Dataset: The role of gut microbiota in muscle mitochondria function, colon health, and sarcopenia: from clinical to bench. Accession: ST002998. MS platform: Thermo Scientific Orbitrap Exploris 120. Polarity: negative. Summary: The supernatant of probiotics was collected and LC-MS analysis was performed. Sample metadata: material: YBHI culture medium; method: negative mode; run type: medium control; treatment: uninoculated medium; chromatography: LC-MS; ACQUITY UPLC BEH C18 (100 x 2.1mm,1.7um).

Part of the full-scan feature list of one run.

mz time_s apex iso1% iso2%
324.2 160 5.0e6 - -
531.3 160 4.6e6 24 -
426.2 160 3.6e6 - -
217.1 161 2.9e8 10 -
221.1 161 1.7e7 - -
213.1 161 7.8e6 - -
435.2 161 6.7e6 - -
259.1 161 4.5e6 - -
332.2 162 4.9e7 15 3
560.3 162 3.8e7 28 6
298.1 162 2.5e7 13 -
292.1 162 1.4e7 13 -
516.3 162 1.4e7 20 6
401.2 162 9.1e6 18 26
357.2 162 8.3e6 16 -
258.1 162 7.5e6 - -
322.1 162 5.9e6 - -
75.0 162 4.6e6 - -
405.2 162 3.5e6 - -
687.4 162 7.7e6 40 9
225.1 163 4.2e7 10 -
219.1 163 2.8e7 8 -
227.1 163 2.7e7 - -
328.2 163 2.2e7 14 -
119.0 164 4.3e7 4 1
328.0 164 1.2e7 28 -
278.1 164 3.8e6 12 -
160.1 165 4.8e6 - -
218.1 166 4.0e7 - -
302.2 166 9.4e6 12 -
436.2 166 4.9e6 - -
228.1 166 3.3e6 - -
130.1 167 2.9e8 7 -
201.1 167 8.7e6 - -
173.1 167 6.3e6 - -
231.9 167 4.2e6 - -
310.2 167 4.1e6 14 -
435.2 167 3.9e6 - -
390.2 167 3.5e6 - -
144.0 167 3.3e6 - -
395.2 168 2.8e7 17 7
328.2 168 9.5e6 - -
114.0 168 3.6e6 - -
528.3 169 3.1e7 30 6
211.1 169 1.6e7 11 -
545.3 169 3.3e6 33 -
146.0 170 6.1e6 - -
207.1 170 5.0e6 9 -
328.2 171 7.7e7 15 2
650.4 171 5.5e7 34 7
657.3 171 1.3e7 35 4
634.2 171 3.7e6 25 -
187.1 172 9.5e7 9 1
148.0 172 7.5e7 - -
284.1 172 1.4e7 14 -
235.1 172 1.1e7 8 -
231.1 172 9.7e6 11 5
305.0 172 9.1e6 12 -
803.4 172 5.2e6 45 15
237.1 172 4.9e6 11 -
613.3 172 4.4e6 - -
251.1 172 4.0e6 13 -
150.0 172 3.9e6 - -
516.3 172 3.4e6 - -
457.2 174 1.3e7 23 5
369.2 174 3.8e6 - -
211.1 174 3.8e6 - -
173.1 175 3.1e7 7 -
149.0 175 4.6e6 - -
1098.6 175 3.6e6 64 23
440.3 175 3.2e6 - -
353.2 176 4.3e6 16 -
267.1 176 3.3e6 12 24
213.1 176 1.5e7 11 -
113.0 176 4.1e6 - -
181.1 176 3.8e6 6 28
258.1 177 1.4e8 11 -
318.2 177 3.2e7 14 7
288.2 177 3.1e7 13 -
261.1 177 1.3e7 - -
204.1 177 1.2e7 - -
322.1 177 1.1e7 18 -
393.2 177 9.1e6 20 -
383.2 177 7.8e6 17 -
215.0 177 5.8e6 - -
367.1 177 5.3e6 16 -
370.2 177 5.2e6 25 15
468.3 177 5.0e6 22 -
484.3 177 4.7e6 23 -
419.2 177 4.2e6 22 -
306.1 177 3.9e6 10 -
443.2 178 3.1e7 22 4
160.1 178 1.3e7 - -
355.2 178 5.0e6 - -
71.0 178 4.9e6 5 -
101.0 178 4.6e6 - -
119.0 178 4.6e6 - -
87.0 178 4.0e6 - -
177.0 178 3.6e6 - -
161.0 178 3.6e6 - -
244.1 178 7.1e7 - -
225.1 178 1.4e7 11 -
221.1 178 1.0e7 10 -
429.2 178 4.2e6 19 -
124.0 178 4.0e6 7 -
379.1 179 2.0e7 14 6
403.2 179 3.6e6 - -
199.1 180 2.4e8 9 1
399.2 180 6.3e7 19 3
155.1 180 3.9e6 - -
245.1 180 7.6e6 - -
274.1 180 4.3e6 11 29
564.3 180 3.2e6 - -
364.2 181 3.6e7 17 -
630.3 181 4.3e6 33 -
116.1 182 1.8e8 5 -
356.2 182 1.2e8 17 -
267.1 182 4.1e7 12 -
296.1 182 2.5e7 12 -
304.2 182 2.3e7 - -
105.0 182 2.3e7 4 -
179.1 182 2.2e7 - -
314.1 182 1.4e7 16 -
427.2 182 8.5e6 19 -
363.2 182 4.8e6 - -
582.3 182 4.1e6 32 -
360.1 182 1.2e7 20 -
704.3 182 6.5e6 37 -
696.4 182 5.7e6 37 -
551.3 182 5.0e6 27 -
385.2 182 5.0e6 22 -
355.2 182 4.7e6 - -
484.2 182 3.6e6 - -
180.1 183 4.6e7 10 -
217.1 183 4.9e6 19 -
128.0 184 3.0e8 6 -
308.1 184 5.4e7 13 -
295.0 184 1.1e7 - -
257.1 184 5.1e6 - -
226.0 184 5.3e6 - -
252.1 185 1.1e7 12 -
173.1 185 7.7e6 7 -
229.1 185 4.3e6 - -
157.0 186 9.2e7 5 8
574.3 186 3.4e6 35 5
352.9 187 2.7e7 10 21
450.9 187 2.2e7 11 -
548.9 187 1.2e7 14 -
212.0 187 1.1e7 - -
255.0 187 9.8e6 6 15
646.9 187 7.8e6 18 -
452.9 187 6.9e6 11 10
550.9 187 4.8e6 - -
648.9 187 3.7e6 17 19
744.9 187 3.5e6 16 -
114.1 187 1.6e7 5 -
453.2 188 3.7e6 21 -
253.1 189 1.3e7 13 4
199.1 189 6.5e6 8 -
230.1 189 4.5e6 10 -
156.1 189 4.4e6 - -
119.0 190 1.9e7 - -
179.1 190 1.6e7 - -
345.2 190 9.5e6 14 -
189.1 190 5.6e6 - -
149.0 190 3.5e6 - -
426.2 191 8.1e6 21 -
185.1 191 4.6e6 - -
506.2 191 1.5e7 25 5
560.8 191 5.6e6 22 -
561.3 191 3.3e6 9 -
672.3 192 1.3e7 36 8
301.2 192 8.1e6 12 -
219.1 193 6.4e6 9 -
159.1 193 8.4e6 - -
749.4 193 4.9e6 - -
523.3 193 3.9e6 23 4
274.1 193 3.8e6 - -
252.1 193 3.5e6 - -
189.1 194 9.4e6 7 -
260.1 195 1.2e7 10 -
442.2 195 6.2e6 21 4
215.1 195 4.8e7 9 1
553.2 195 8.9e6 34 7
431.1 195 6.0e6 17 3
304.0 195 5.7e6 9 -
344.0 196 6.5e6 - -
756.4 197 1.4e7 39 10
489.2 197 6.0e6 28 5
470.2 197 6.8e6 24 -
315.1 198 1.1e7 - -
344.2 198 8.3e6 - -
395.2 198 6.6e6 - -
396.2 199 4.9e6 19 -
257.1 199 7.2e7 13 -
256.1 199 2.3e7 - -
265.1 199 8.5e6 11 -
415.2 199 7.2e6 - -
200.1 199 6.0e6 - -
229.1 199 5.7e6 - -
287.1 199 5.7e6 - -
185.1 199 4.8e6 8 -
402.2 199 3.3e6 - -
358.2 201 7.9e6 18 -
314.1 201 6.6e6 - -
288.1 201 6.6e6 20 -
273.1 201 5.3e6 - -
244.1 201 5.3e6 11 -
149.0 201 3.4e6 - -
205.1 202 1.1e7 7 10
401.2 202 4.9e6 - -
165.0 202 3.6e6 - -
286.2 202 3.4e6 - -
473.2 202 4.5e7 23 4
728.3 202 1.1e7 43 11
271.1 202 6.5e6 - -
172.0 202 5.5e6 - -
301.1 202 4.2e6 - -
128.0 202 4.1e6 - -
274.1 202 3.8e6 12 29
499.3 203 8.9e6 23 5
145.1 203 8.0e6 - -
643.3 203 7.0e6 32 8
657.3 203 5.4e6 38 -
290.1 203 5.4e6 - -
242.1 203 4.7e6 - -
819.4 203 4.6e6 47 -
370.2 203 3.3e6 21 -
179.1 203 7.9e7 7 -
409.2 203 9.9e6 - -
175.1 203 7.4e6 - -
409.7 203 4.2e6 - -
225.1 203 4.0e6 - -
161.0 203 3.4e6 - -
386.7 204 3.5e6 - -
141.0 205 2.9e8 5 -
261.1 205 1.1e7 7 -
343.1 205 3.5e6 - -
170.0 205 6.9e7 5 -
88.0 205 4.7e7 - -
416.1 205 4.1e7 13 3
498.1 205 3.7e7 - -
334.0 205 3.6e7 9 -
252.0 205 1.2e7 7 -
199.1 205 1.2e7 - -
527.1 205 7.5e6 - -
445.1 205 7.4e6 - -
363.1 205 5.6e6 - -
609.1 205 5.5e6 - -
691.1 205 5.4e6 - -
773.1 205 3.6e6 - -
580.1 206 3.0e7 17 -
662.1 206 2.3e7 18 -
744.1 206 1.4e7 25 7
826.1 206 6.2e6 22 -
768.0 206 3.9e6 24 -
908.1 206 3.9e6 - -
257.1 206 3.5e6 - -
850.0 206 3.3e6 26 -
387.0 207 1.8e8 11 2
305.0 207 1.5e8 10 2
469.0 207 1.3e8 12 3
551.0 207 9.6e7 16 4
633.0 207 6.3e7 19 4
223.0 207 5.4e7 7 -
715.0 207 3.9e7 21 5
797.0 207 1.4e7 22 7
657.0 207 8.3e6 15 -
739.0 207 7.7e6 22 -
879.0 207 7.5e6 26 -
821.0 207 6.6e6 22 -
903.0 207 5.7e6 26 -
961.1 207 5.2e6 32 -
124.0 207 5.2e6 - -
575.0 207 5.1e6 - -
509.0 207 4.7e6 12 -
985.0 207 4.2e6 32 -
427.0 207 3.8e6 16 -
340.7 207 3.5e6 - -
229.1 207 3.4e6 - -
345.0 207 3.3e6 - -
200.1 208 6.4e7 - -
446.1 208 1.9e7 14 -
364.1 208 1.9e7 12 -
528.1 208 1.6e7 16 -
282.1 208 1.2e7 9 -
610.1 208 1.1e7 15 -
692.1 208 7.5e6 24 -
774.1 208 5.3e6 - -
118.1 209 3.2e7 - -
216.1 209 6.7e6 - -
340.2 210 5.1e6 31 -
370.2 210 3.3e6 - -
191.1 211 5.2e6 - -
259.1 211 5.1e7 - -
258.2 211 3.1e7 - -
165.0 211 1.0e7 - -
173.1 211 6.3e6 7 -
201.1 211 5.5e6 - -
281.1 211 5.4e6 - -
344.2 211 5.0e6 18 -
290.1 212 1.9e7 12 19
225.1 212 1.7e7 - -
241.1 212 1.4e7 - -
666.4 212 7.2e6 36 7
502.8 213 1.3e7 19 -
503.3 213 7.7e6 - -
330.2 213 7.5e6 15 -
583.3 213 7.4e6 26 -
393.2 213 5.3e6 18 3
202.1 213 4.9e6 6 -
259.1 214 1.9e8 11 1
245.1 214 3.4e7 18 -
559.3 214 7.8e6 - -
602.3 214 6.7e6 31 10
74.0 215 1.1e7 - -
232.1 215 6.9e6 11 -
317.1 215 3.2e7 12 -
242.1 215 6.2e6 - -
277.1 215 5.9e6 13 11
131.0 215 3.2e6 - -
164.0 216 7.4e6 - -
175.0 217 4.9e7 7 -
87.0 217 3.3e7 - -
157.0 217 4.7e6 - -
376.2 217 8.8e6 10 -
753.4 217 5.3e6 40 10
303.1 217 4.6e6 11 -
145.0 217 3.9e6 - -
376.7 217 3.4e6 - -
612.3 218 9.7e6 32 7
346.2 218 4.9e6 15 -
112.0 218 3.3e6 - -
751.4 219 5.2e6 37 -
195.1 219 6.3e7 7 -
161.0 219 1.2e7 6 -
258.2 219 4.7e6 - -
453.2 220 6.5e7 22 3
265.1 220 4.8e6 11 -
187.0 220 3.2e6 - -
104.0 221 3.1e7 3 -
131.0 221 2.0e7 3 1
403.1 221 1.4e7 18 -
103.0 221 1.2e7 - -
558.3 221 1.1e7 28 6
316.1 221 6.0e6 - -
677.3 221 5.9e6 33 9
275.1 221 4.1e6 - -
245.1 221 1.0e8 11 -
311.0 221 2.7e7 10 8
154.1 221 1.3e7 6 -
278.6 221 4.8e6 - -
640.3 221 4.3e6 27 8
373.2 221 4.1e6 - -
387.2 222 9.5e6 16 -
101.0 223 1.1e7 - -
244.2 223 8.7e6 - -
405.2 223 3.8e6 15 -
231.1 225 1.7e7 - -
531.2 225 9.9e6 24 5
246.1 225 4.6e6 - -
444.2 226 4.5e6 27 -
117.0 227 1.2e8 4 -
73.0 227 1.4e7 - -
746.4 227 8.0e6 43 14
550.2 227 8.0e6 26 7
188.1 227 7.8e6 6 -
319.1 227 6.7e6 11 -
524.2 227 4.1e6 25 17
459.1 227 7.1e6 18 -
215.1 227 4.9e6 - -
177.0 228 2.0e7 7 -
316.1 228 1.7e7 10 10
159.0 228 1.1e7 - -
242.1 228 8.9e6 - -
332.1 228 5.2e6 11 -
267.0 228 5.0e6 6 10
658.2 228 4.5e6 22 -
147.0 229 2.0e7 6 -
232.0 229 1.1e7 10 -
328.1 229 7.3e6 - -
297.0 229 4.4e6 - -
341.1 230 3.1e7 16 3
161.0 230 3.1e7 7 14
179.1 230 2.0e7 7 -
683.2 230 1.7e7 28 -
174.0 230 7.8e6 19 -
576.2 231 1.6e7 25 -
359.2 231 1.6e7 15 -
214.0 231 1.0e7 - -
556.2 231 6.6e6 16 8
221.1 231 5.0e6 8 -
629.3 231 4.5e6 30 -
433.2 231 3.5e6 23 -
257.1 231 1.0e8 11 1
488.2 231 5.4e7 21 5
261.1 231 6.3e6 - -
227.1 231 6.1e6 9 -
599.2 231 4.2e6 23 11
487.2 231 3.9e6 - -
